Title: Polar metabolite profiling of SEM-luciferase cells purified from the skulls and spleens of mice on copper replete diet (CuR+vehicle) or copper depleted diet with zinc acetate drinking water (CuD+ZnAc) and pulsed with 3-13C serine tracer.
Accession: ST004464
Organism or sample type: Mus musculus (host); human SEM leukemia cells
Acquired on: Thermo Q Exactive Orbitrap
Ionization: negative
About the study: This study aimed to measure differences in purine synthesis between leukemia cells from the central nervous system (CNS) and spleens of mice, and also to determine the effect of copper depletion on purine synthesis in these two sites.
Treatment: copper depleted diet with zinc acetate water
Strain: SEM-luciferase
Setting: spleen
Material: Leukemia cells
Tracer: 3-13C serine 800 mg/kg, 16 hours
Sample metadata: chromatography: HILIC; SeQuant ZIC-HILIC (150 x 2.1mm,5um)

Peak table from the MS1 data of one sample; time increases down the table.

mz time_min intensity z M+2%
287.042 10.75 1.6e5 - -
241.218 10.75 1.5e5 - -
243.063 10.75 1.2e5 - -
102.056 10.75 1.2e5 - -
281.052 10.77 2.8e5 - -
189.077 10.77 1.1e5 - -
197.978 10.79 1.2e6 - -
259.023 10.79 2.6e5 - -
175.036 10.79 2.3e5 - -
505.084 10.79 1.2e5 - -
197.998 10.81 9.7e5 - -
461.059 10.81 7.3e5 - -
135.035 10.81 4.5e5 - -
570.999 10.81 2.4e5 - -
394.993 10.81 2.4e5 - -
232.041 10.81 2.3e5 - -
189.005 10.81 1.8e5 - -
155.035 10.81 1.7e5 - -
144.997 10.81 1.6e5 - -
112.988 10.83 1.4e6 - -
175.018 10.83 6.9e5 - -
451.075 10.83 6.2e5 - -
357.048 10.83 4.7e5 - -
299.042 10.83 4.6e5 - -
154.994 10.83 2.4e5 - -
382.966 10.83 2.3e5 - -
539.071 10.83 2.3e5 - -
221.031 10.83 2.0e5 - -
175.062 10.83 2.0e5 - -
579.964 10.83 2.0e5 - -
130.999 10.83 1.8e5 - -
189.022 10.83 1.7e5 - -
461.075 10.83 1.6e5 - -
182.994 10.83 1.5e5 - -
164.989 10.83 1.3e5 - -
221.155 10.83 1.2e5 - -
87.045 10.83 1.2e5 - -
198.955 10.83 1.1e5 - -
144.976 10.83 1.1e5 - -
263.041 10.85 3.9e5 - -
